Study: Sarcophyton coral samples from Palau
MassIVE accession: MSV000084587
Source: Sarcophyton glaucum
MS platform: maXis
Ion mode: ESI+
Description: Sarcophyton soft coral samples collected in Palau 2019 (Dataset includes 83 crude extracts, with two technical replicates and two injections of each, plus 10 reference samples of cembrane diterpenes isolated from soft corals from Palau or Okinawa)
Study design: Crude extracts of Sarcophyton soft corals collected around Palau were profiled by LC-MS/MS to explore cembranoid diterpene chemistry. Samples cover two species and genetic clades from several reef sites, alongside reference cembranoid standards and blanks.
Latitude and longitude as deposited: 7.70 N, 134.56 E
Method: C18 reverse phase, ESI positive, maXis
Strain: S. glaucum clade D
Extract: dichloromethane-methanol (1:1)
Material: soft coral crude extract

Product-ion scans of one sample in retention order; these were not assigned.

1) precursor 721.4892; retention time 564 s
m/z,Intensität
721.4894,100.0
184.0509,19.4
469.2733,17.5
493.2713,7.6
104.0741,4.2
719.4958,3.6
470.2815,3.0
132.0735,2.9
718.5710,2.5
719.5573,2.5
497.3027,1.7
189.1433,1.4
471.2771,1.3
465.2430,1.3

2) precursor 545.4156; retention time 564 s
m/z,Intensität
545.4147,100.0
543.3990,43.7
483.3392,27.1
201.0678,16.6
484.3465,8.5
455.3495,4.5
525.3843,4.3
526.3894,3.8
456.3488,3.5
403.3100,3.1
151.0457,3.1
173.0706,2.5
497.3858,2.4
485.3488,2.3

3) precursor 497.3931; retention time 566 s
m/z,Intensität
497.3922,100.0
365.1565,5.5
309.0951,3.2
494.5545,2.9
121.0700,2.9
159.0925,2.6
181.0298,2.6
366.1628,2.5
495.5701,2.3
95.0520,2.2
109.0334,2.0
226.9304,1.8
263.1494,1.8
184.8627,1.7

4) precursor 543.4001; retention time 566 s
m/z,Intensität
543.3994,100.0
499.2718,31.8
500.2728,16.7
541.3858,9.0
483.3466,6.9
249.1318,5.8
455.3428,3.6
201.0670,3.5
501.2773,3.0
443.3401,2.9
484.3857,2.7
540.5339,2.6
121.0703,2.6
235.1191,2.5

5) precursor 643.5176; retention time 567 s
m/z,Intensität
500.4790,100.0
518.4896,98.6
262.2368,68.9
501.4819,40.3
519.4933,36.8
280.2487,28.7
263.2408,16.5
520.5014,13.2
502.4910,11.3
337.1665,8.2
641.4377,7.1
281.2529,6.1
640.4426,5.6
264.2514,5.6

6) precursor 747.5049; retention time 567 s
m/z,Intensität
747.5047,100.0
184.0505,23.4
495.2903,13.5
493.2747,6.0
496.2921,4.2
311.2461,2.1
745.5832,2.0
185.0547,2.0
745.4863,1.8
494.2769,1.7
428.3630,1.7
744.6023,1.5
605.4170,1.2
744.5204,1.2

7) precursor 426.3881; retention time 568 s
m/z,Intensität
128.0777,100.0
156.0760,50.0
129.0810,10.6
157.0761,9.3
184.8654,5.1
72.0064,4.6
181.0686,4.0
196.9886,3.9
424.3796,3.9
424.3214,3.8
311.0927,3.7
83.0472,3.5

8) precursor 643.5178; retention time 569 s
m/z,Intensität
500.4782,100.0
518.4893,92.9
262.2378,69.7
501.4829,36.2
519.4941,34.9
280.2490,29.6
502.4912,13.1
263.2407,13.0
520.5004,12.5
337.1658,8.7
281.2529,6.6
641.4448,6.5
264.2517,6.2
334.2997,5.6

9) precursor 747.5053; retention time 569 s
m/z,Intensität
747.5040,100.0
184.0504,23.6
495.2889,16.4
493.2717,10.1
496.2950,3.6
745.5803,2.9
428.3663,2.6
311.2426,2.3
744.5923,2.1
494.2771,1.9
687.4789,1.5
745.4926,1.4
355.1757,1.1
497.2988,1.1

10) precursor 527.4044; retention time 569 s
m/z,Intensität
527.4033,100.0
525.3890,13.5
270.2065,3.1
524.5716,2.5
429.3227,2.3
397.3369,2.3
443.3455,1.8
524.3961,1.8
273.1660,1.6
109.0677,1.5
165.1024,1.5
190.8793,1.3
525.2924,1.3
81.0344,1.2

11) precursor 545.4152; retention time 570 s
m/z,Intensität
545.4152,100.0
543.3997,55.1
483.3406,8.9
359.2101,4.7
201.0690,4.3
429.3244,4.1
203.0839,3.8
229.1382,3.8
455.3407,3.4
288.2545,3.4
173.0694,3.0
377.2985,2.8
93.0346,2.7
433.3254,2.6

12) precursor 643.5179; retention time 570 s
m/z,Intensität
500.4787,100.0
518.4896,93.4
262.2370,66.2
501.4809,35.7
519.4932,34.3
280.2491,26.7
520.5013,15.5
263.2397,14.9
502.4903,14.1
264.2525,8.8
641.4434,8.7
334.2993,6.2
281.2524,5.9
640.4401,5.1

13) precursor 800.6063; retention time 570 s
m/z,Intensität
800.6066,100.0
184.0509,26.9
104.0744,15.4
132.0734,9.0
797.5378,3.2
361.2644,2.6
185.0533,2.4
283.0060,2.4
798.5262,2.3
798.5660,2.3
540.4720,2.3
178.0836,1.6
797.6193,1.6
105.0780,1.4

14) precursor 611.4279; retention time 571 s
m/z,Intensität
355.1777,100.0
356.1812,23.6
297.1925,19.5
611.4321,18.9
609.4280,15.7
84.9933,13.7
338.1746,11.6
195.1523,7.1
608.6714,4.2
357.1894,4.0
177.1401,4.0
608.4448,4.0
144.0762,3.8
339.1794,3.6

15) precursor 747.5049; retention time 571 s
m/z,Intensität
747.5042,100.0
184.0505,18.7
497.3046,12.9
491.2582,5.7
428.3672,3.4
498.3071,3.3
745.5775,2.8
492.2617,2.1
745.4951,2.0
185.0517,1.6
744.5845,1.5
475.3212,1.3
313.2603,1.2
104.0749,1.0

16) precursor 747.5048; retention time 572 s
m/z,Intensität
747.5047,100.0
497.3058,14.6
184.0507,10.7
491.2567,6.7
498.3075,4.5
492.2628,2.2
428.3670,2.0
313.2605,2.0
499.3119,1.1
745.5877,1.0
744.5903,1.0
495.2878,1.0
239.2204,1.0
744.5437,0.8

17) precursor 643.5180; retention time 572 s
m/z,Intensität
518.4899,100.0
500.4791,92.8
262.2372,68.3
501.4820,44.6
519.4935,35.8
280.2488,32.0
520.5010,16.8
502.4920,14.6
263.2399,14.5
641.4608,10.7
264.2515,9.8
337.1672,6.0
133.0726,5.4
245.2088,5.2

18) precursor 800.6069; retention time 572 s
m/z,Intensität
800.6075,100.0
184.0501,27.6
104.0752,15.3
132.0733,7.4
747.5043,5.8
798.5430,4.4
797.5197,4.1
185.0538,2.7
361.2673,2.4
283.0064,2.4
540.4727,1.9
797.6329,1.7
178.0840,1.6
469.2737,1.0

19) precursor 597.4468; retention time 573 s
m/z,Intensität
597.4470,100.0
594.4196,85.6
595.4276,62.6
341.1981,20.8
339.1823,13.0
594.5452,6.2
342.1984,5.5
343.2124,4.7
338.1706,4.5
337.1662,3.6
133.0731,2.6
340.1836,2.5
147.0892,2.3
579.4326,2.3

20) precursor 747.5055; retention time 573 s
m/z,Intensität
747.5054,100.0
497.3055,17.7
491.2580,6.8
498.3083,5.2
184.0511,5.0
313.2630,2.5
492.2618,2.1
239.2189,1.3
499.3105,1.0
428.3671,0.9
475.3237,0.7
307.2133,0.6
314.2637,0.6
744.5894,0.5

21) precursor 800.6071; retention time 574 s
m/z,Intensität
800.6081,100.0
184.0509,36.9
104.0744,17.9
132.0733,8.4
747.5054,4.6
798.5470,4.6
797.5735,3.4
797.5273,2.9
185.0528,2.0
178.0838,1.7
631.4344,1.7
283.0059,1.5
632.4385,1.4
124.9702,1.3

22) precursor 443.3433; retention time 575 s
m/z,Intensität
443.3437,100.0
139.0491,13.6
165.0669,6.2
417.3643,5.7
266.1518,5.4
107.0540,5.4
203.0844,5.1
149.1061,5.0
123.0508,4.9
165.0294,4.1
95.0504,4.0
151.0486,3.4
81.0347,3.2
97.0354,3.1

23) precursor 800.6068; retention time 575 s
m/z,Intensität
800.6080,100.0
184.0507,38.1
104.0747,20.4
132.0738,10.8
797.5250,4.3
797.5775,3.3
185.0524,2.5
798.5480,2.5
798.5945,2.4
797.6356,2.0
340.2144,2.0
538.5222,1.8
747.5023,1.8
472.3580,1.8

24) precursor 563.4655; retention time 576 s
m/z,Intensität
313.2603,100.0
282.2640,60.3
561.4313,41.8
310.2958,28.7
431.3414,28.4
135.0884,24.2
314.2672,19.8
233.1696,19.5
215.1578,19.1
307.2084,17.2
147.0910,15.5
145.0727,14.2
377.2904,13.0
560.5181,12.1

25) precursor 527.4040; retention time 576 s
m/z,Intensität
527.4034,100.0
525.3885,66.6
524.5814,3.3
271.1504,3.3
270.2088,3.1
273.1640,2.9
165.1020,2.8
213.1434,2.8
525.3148,2.3
109.0667,2.2
113.0649,1.9
184.8638,1.9
525.5821,1.7
159.0921,1.6

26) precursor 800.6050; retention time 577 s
m/z,Intensität
800.6072,100.0
184.0509,47.7
104.0746,24.5
132.0732,10.2
797.5587,5.0
185.0546,3.2
798.5778,3.0
178.0826,2.7
105.0791,2.3
283.0016,2.2
631.4328,2.0
355.1755,2.0
86.0614,1.9
361.2659,1.8

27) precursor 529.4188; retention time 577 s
m/z,Intensität
529.4189,100.0
527.4051,69.4
526.3917,24.4
123.0858,2.8
270.2079,2.3
158.9401,2.2
273.1626,2.0
121.0713,1.8
526.3263,1.8
171.0949,1.8
403.3082,1.7
271.1518,1.7
137.0682,1.6
135.0873,1.5

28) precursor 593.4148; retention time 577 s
m/z,Intensität
593.4168,100.0
339.1836,7.9
337.1660,7.8
591.4055,5.5
591.4492,5.5
341.1956,3.9
590.4427,3.0
497.2758,3.0
199.1255,1.7
183.0972,1.6
355.1769,1.6
310.2955,1.5
338.1745,1.5
527.4020,1.4

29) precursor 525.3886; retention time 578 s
m/z,Intensität
525.3879,100.0
151.0847,27.4
233.1711,10.4
522.5934,6.2
251.1823,4.8
99.0470,4.8
135.0871,4.8
163.0864,4.3
119.0541,3.7
234.1780,3.4
239.2201,3.0
296.3181,2.8
169.0983,2.5
125.0641,2.5

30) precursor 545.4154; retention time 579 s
m/z,Intensität
545.4147,100.0
543.3998,95.8
457.3239,59.9
458.3246,20.0
483.3429,18.8
527.4095,9.2
542.4238,8.0
203.0879,6.7
288.2546,6.1
445.3163,6.0
433.3225,5.1
459.3322,5.0
429.3288,4.3
289.1626,4.3

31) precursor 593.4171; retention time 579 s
m/z,Intensität
593.4163,100.0
339.1830,20.8
591.4088,19.1
341.2001,14.8
337.1678,9.9
590.4489,4.9
119.0559,4.8
314.2648,4.0
147.0904,3.9
317.1995,3.7
579.4413,3.5
121.0741,3.4
249.1687,3.2
147.0529,3.1

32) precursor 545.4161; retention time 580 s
m/z,Intensität
545.4154,100.0
543.4001,61.0
457.3262,39.4
458.3253,16.9
288.2535,10.5
345.1943,8.6
485.3560,8.2
527.4101,6.7
217.1008,6.5
542.4244,6.5
483.3422,6.2
445.3166,5.6
85.0637,5.6
201.0645,5.4

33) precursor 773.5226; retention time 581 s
m/z,Intensität
773.5215,100.0
497.3046,13.3
184.0503,9.5
355.0586,7.8
517.2737,6.6
498.3102,5.2
771.5473,3.6
299.0504,3.4
371.0931,2.9
359.0163,2.7
284.9935,2.7
223.0447,2.5
429.0823,2.3
313.2588,2.1

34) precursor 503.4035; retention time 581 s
m/z,Intensität
503.4017,100.0
501.3853,37.3
500.3796,9.7
147.0921,9.1
249.1673,6.4
501.3390,4.9
349.2659,4.8
233.1709,4.5
131.0555,4.4
501.2670,4.1
177.1034,4.0
91.0194,3.9
115.0444,3.8
109.0691,3.8

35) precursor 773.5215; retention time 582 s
m/z,Intensität
773.5215,100.0
497.3042,15.7
355.0606,7.7
517.2744,7.7
184.0506,5.3
299.0474,4.5
498.3108,4.2
359.0208,3.9
371.0913,3.3
223.0445,2.5
356.0622,2.4
429.0830,2.4
518.2824,2.3
281.0366,2.3

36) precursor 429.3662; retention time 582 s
m/z,Intensität
165.0665,100.0
191.0844,21.2
163.0858,15.4
177.0672,15.1
205.1014,14.6
149.0691,12.2
166.0692,11.9
219.1189,11.3
429.3681,10.7
233.1358,4.9
135.0520,4.8
137.0677,4.5
177.1022,4.2
427.2993,4.1

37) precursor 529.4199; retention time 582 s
m/z,Intensität
529.4198,100.0
527.4032,57.7
526.3902,6.6
425.2921,5.9
270.2098,1.9
389.2978,1.9
431.3374,1.9
107.0562,1.8
95.0516,1.7
109.0697,1.6
131.0571,1.6
133.0742,1.6
161.1066,1.4
123.0515,1.4

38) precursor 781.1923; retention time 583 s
m/z,Intensität
781.1913,100.0
184.0500,68.9
779.5210,13.6
357.0566,9.4
356.0611,9.1
299.0495,8.8
358.2305,7.4
361.0258,7.3
355.0603,7.1
359.0192,7.0
639.5332,7.0
779.5887,6.6
223.0431,6.6
359.2527,6.0

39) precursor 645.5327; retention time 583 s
m/z,Intensität
502.4946,100.0
520.5050,99.7
264.2525,86.5
500.4792,85.8
518.4902,82.8
262.2372,60.2
280.2491,56.1
503.4984,42.4
521.5085,42.2
501.4824,29.6
519.4922,28.8
265.2568,19.5
643.4476,13.8
643.4869,13.4

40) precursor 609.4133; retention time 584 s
m/z,Intensität
609.4169,100.0
188.0228,86.8
577.3826,47.9
591.4014,39.8
607.4355,34.1
353.1653,33.0
297.1945,32.5
337.1646,31.5
338.1735,22.8
606.4638,20.7
549.3845,20.3
592.4050,20.1
355.1764,18.6
309.2058,18.0

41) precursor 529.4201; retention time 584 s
m/z,Intensität
529.4209,100.0
527.4023,40.8
526.3926,9.3
425.2965,3.6
163.0884,2.2
95.0502,1.9
276.2616,1.9
217.1783,1.8
513.3631,1.8
161.1110,1.8
526.4478,1.7
443.3479,1.7
270.2088,1.6
158.9354,1.6

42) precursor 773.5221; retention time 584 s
m/z,Intensität
773.5252,100.0
184.0505,56.4
771.5440,23.5
771.6169,21.7
770.5559,15.9
337.1699,12.0
755.5035,10.7
497.3083,10.6
672.4507,10.3
496.2065,10.2
299.0486,9.0
756.5134,8.7
156.0780,8.4
469.3061,7.8

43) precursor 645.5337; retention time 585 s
m/z,Intensität
502.4947,100.0
520.5063,88.8
264.2526,88.7
500.4789,78.2
518.4917,66.7
280.2494,50.7
262.2377,48.6
521.5104,42.2
503.4980,39.6
519.4928,27.6
501.4814,23.9
643.4883,19.5
265.2572,15.6
263.2406,10.9

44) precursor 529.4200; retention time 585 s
m/z,Intensität
529.4192,100.0
527.4047,31.1
526.3923,7.0
513.3838,4.0
270.2064,2.8
483.3716,2.1
514.3959,2.0
99.0468,1.9
173.1103,1.9
265.0852,1.8
121.0730,1.8
526.4531,1.7
247.0843,1.7
165.0670,1.7

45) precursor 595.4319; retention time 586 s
m/z,Intensität
593.4172,100.0
595.4324,68.7
337.1653,40.7
339.1823,21.8
341.1973,16.6
325.2025,12.8
338.1692,9.1
343.2144,5.9
579.4337,5.5
593.4924,5.2
592.4330,4.2
592.6721,4.1
323.1845,3.8
551.4009,3.8

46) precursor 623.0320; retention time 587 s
m/z,Intensität
623.0312,100.0
540.0034,93.1
477.9848,34.3
558.0156,30.9
393.9627,22.3
475.9894,18.8
455.9824,17.8
413.9690,15.1
415.9640,13.7
541.0043,12.8
331.9438,12.7
351.9500,8.6
621.4474,6.3
289.9290,5.4

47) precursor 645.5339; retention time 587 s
m/z,Intensität
502.4955,100.0
520.5057,99.3
264.2531,74.8
500.4794,55.4
518.4902,54.2
280.2486,47.4
521.5078,40.3
503.4984,36.6
262.2372,35.4
501.4809,20.2
265.2565,19.2
643.4920,18.6
519.4948,16.3
522.5121,8.9

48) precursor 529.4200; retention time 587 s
m/z,Intensität
529.4207,100.0
527.4047,30.2
513.3862,7.8
447.3365,4.0
247.0786,2.4
526.3869,2.3
276.2511,1.9
265.0890,1.8
445.3621,1.8
429.3450,1.7
514.3852,1.4
104.9687,1.2
145.0757,1.1
273.1651,0.9

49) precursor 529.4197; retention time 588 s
m/z,Intensität
529.4194,100.0
527.4031,18.3
447.3405,3.9
513.3924,3.7
429.3298,1.9
526.3904,1.6
247.0780,1.1
445.3573,1.0
105.0382,1.0
448.3401,0.9
121.0710,0.8
271.1500,0.8
131.0557,0.8
514.3760,0.8

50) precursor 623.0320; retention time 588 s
m/z,Intensität
623.0318,100.0
540.0037,80.6
477.9847,27.5
558.0157,23.1
393.9625,15.7
475.9881,15.4
455.9817,13.3
541.0066,8.7
415.9639,8.7
413.9689,8.4
331.9417,7.9
351.9504,6.4
84.9926,5.8
353.9470,4.6

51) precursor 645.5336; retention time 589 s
m/z,Intensität
520.5051,100.0
502.4955,91.1
264.2526,75.3
521.5079,41.7
343.2154,40.6
503.4980,40.4
518.4891,40.0
500.4781,37.7
280.2482,33.4
262.2363,27.5
643.4843,24.5
519.4927,19.0
501.4848,14.5
265.2559,13.5

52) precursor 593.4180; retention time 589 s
m/z,Intensität
593.4173,100.0
337.1674,19.5
338.1697,4.9
339.1813,3.9
313.2614,3.8
591.4420,3.4
339.2811,2.7
341.2001,2.1
590.4387,1.7
95.0512,1.3
325.2036,1.1
551.4411,0.9
297.1703,0.9
429.3288,0.9

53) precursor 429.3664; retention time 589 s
m/z,Intensität
165.0664,100.0
177.0674,19.2
205.1007,18.8
429.3656,17.5
191.0851,15.9
163.0867,14.9
166.0699,10.0
149.0707,9.1
219.1183,8.9
167.0456,7.0
175.0889,5.8
233.1367,5.4
137.0694,4.3
247.1526,4.1

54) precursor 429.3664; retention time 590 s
m/z,Intensität
165.0663,100.0
177.0675,19.4
163.0869,19.0
191.0852,17.2
205.1021,16.1
429.3653,15.4
149.0697,11.0
166.0699,10.2
219.1192,7.8
175.0883,6.7
135.0519,5.3
167.0454,5.3
201.1053,5.2
151.0497,4.5

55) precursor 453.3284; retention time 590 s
m/z,Intensität
187.0141,100.0
453.3273,13.3
188.0184,13.3
205.0240,3.8
189.0201,2.5

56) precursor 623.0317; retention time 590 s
m/z,Intensität
623.0316,100.0
540.0033,77.2
477.9841,26.2
558.0148,24.1
475.9898,17.4
393.9637,16.2
455.9835,15.7
541.0068,9.6
413.9694,8.2
415.9650,8.1
331.9416,7.8
351.9486,5.3
457.9815,4.5
478.9883,4.4

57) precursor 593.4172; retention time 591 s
m/z,Intensität
593.4182,100.0
337.1646,22.0
339.1813,13.4
339.2839,11.2
591.3964,10.6
341.1981,9.5
591.4524,7.0
341.2935,6.4
147.0889,6.0
590.4846,5.9
297.2756,5.5
313.2661,5.3
238.2337,5.3
280.2499,4.8

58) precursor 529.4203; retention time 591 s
m/z,Intensität
529.4205,100.0
527.4067,44.4
513.3878,7.3
526.3922,4.9
265.0880,3.3
247.0767,3.2
443.3476,2.7
514.3887,2.5
167.0459,2.4
270.2055,2.2
276.2467,2.2
271.1540,1.9
429.3254,1.9
447.3435,1.7

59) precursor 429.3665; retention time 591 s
m/z,Intensität
165.0666,100.0
191.0852,17.4
205.1018,17.3
177.0678,14.8
163.0877,14.0
149.0698,12.7
429.3661,12.6
166.0705,8.9
219.1194,7.1
175.0885,6.8
137.0684,6.0
201.1053,4.5
187.0884,4.3
303.2209,3.3

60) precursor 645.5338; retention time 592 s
m/z,Intensität
520.5070,100.0
502.4944,92.7
264.2533,65.3
503.4978,39.3
280.2490,37.6
518.4906,37.5
521.5090,36.9
500.4800,31.1
262.2369,27.8
265.2567,17.3
519.4921,13.2
501.4804,12.2
643.4847,9.6
643.4470,7.9
